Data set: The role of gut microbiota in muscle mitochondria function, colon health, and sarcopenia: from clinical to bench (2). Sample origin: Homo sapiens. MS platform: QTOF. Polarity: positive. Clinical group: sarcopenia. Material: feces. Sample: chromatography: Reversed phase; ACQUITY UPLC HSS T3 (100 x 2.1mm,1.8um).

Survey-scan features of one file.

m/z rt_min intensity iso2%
136.062 1.71 1.2e4 -
214.988 1.71 3.4e3 -
170.996 1.72 1.9e3 -
189.124 1.73 2.1e3 -
232.003 1.74 1.6e3 -
233.149 1.75 2.5e3 -
166.073 1.75 1.8e3 -
203.059 1.75 1.7e3 -
298.115 1.75 1.7e3 -
195.111 1.77 1.9e3 -
131.118 1.78 1.7e3 -
173.166 1.79 1.8e5 -
86.097 1.79 1.4e4 -
252.109 1.79 8.6e3 -
156.139 1.79 5.3e3 -
88.112 1.80 4.0e3 -
264.054 1.80 6.2e3 -
77.039 1.80 5.8e3 -
204.033 1.80 2.2e3 -
481.188 1.80 2.1e3 -
120.081 1.81 2.7e5 -
166.087 1.81 2.3e5 -
103.054 1.81 2.1e4 -
131.049 1.81 7.7e3 -
107.049 1.81 4.7e3 -
149.060 1.81 2.9e3 -
79.055 1.81 2.5e3 -
91.055 1.81 2.2e3 -
93.070 1.81 2.0e3 -
369.112 1.81 1.9e3 -
339.039 1.81 1.6e3 -
253.155 1.82 1.7e4 -
127.050 1.87 4.6e3 -
309.181 1.88 1.9e3 -
276.135 1.89 6.2e4 1
274.118 1.89 6.8e3 -
126.067 1.92 1.9e3 -
70.065 1.92 1.6e3 -
168.077 1.93 2.1e3 -
100.076 1.96 1.4e5 -
122.057 1.96 4.0e3 -
198.044 1.96 2.8e3 -
158.081 1.99 2.0e3 -
231.170 2.01 4.1e3 -
448.203 2.01 1.8e3 -
195.122 2.02 3.8e3 -
217.105 2.03 7.0e3 -
182.079 2.03 5.6e3 -
160.097 2.03 3.3e3 -
242.100 2.05 2.1e4 2
220.118 2.06 4.8e4 1
146.117 2.06 3.2e3 -
258.068 2.06 2.4e3 -
261.124 2.06 2.2e3 -
202.107 2.06 2.2e3 -
354.151 2.09 6.0e3 8
409.146 2.11 2.0e3 -
273.192 2.13 1.7e3 -
293.063 2.14 5.0e3 -
101.950 2.14 2.7e3 -
271.081 2.14 7.2e3 -
237.160 2.14 2.7e3 -
231.170 2.18 1.9e4 -
173.165 2.19 6.5e4 -
156.139 2.19 7.3e3 -
72.081 2.19 4.1e3 -
260.139 2.21 2.9e4 -
95.061 2.21 2.2e3 -
196.145 2.22 1.4e4 -
237.124 2.23 9.5e3 -
255.134 2.23 6.2e3 -
175.123 2.23 2.7e3 -
148.112 2.23 2.4e3 -
277.116 2.23 2.0e3 -
208.134 2.24 1.2e4 -
409.146 2.24 3.0e3 -
273.217 2.24 2.5e3 -
188.067 2.24 3.8e3 -
185.128 2.26 4.4e3 -
282.120 2.26 4.2e3 -
126.091 2.26 1.6e3 -
86.097 2.28 9.3e3 -
225.100 2.28 1.6e3 -
187.145 2.29 1.4e5 -
209.126 2.29 3.4e4 -
145.134 2.29 2.2e4 -
128.107 2.29 6.8e3 -
259.107 2.31 2.4e3 -
275.110 2.31 1.8e3 -
72.081 2.34 2.7e3 -
267.171 2.34 4.2e5 1
250.144 2.34 1.1e4 -
137.060 2.34 5.2e3 -
210.129 2.36 5.0e3 -
192.095 2.36 4.6e3 -
193.102 2.36 2.6e3 -
237.160 2.36 2.3e3 -
188.070 2.38 1.1e4 -
205.097 2.38 7.2e3 -
245.150 2.38 3.3e3 -
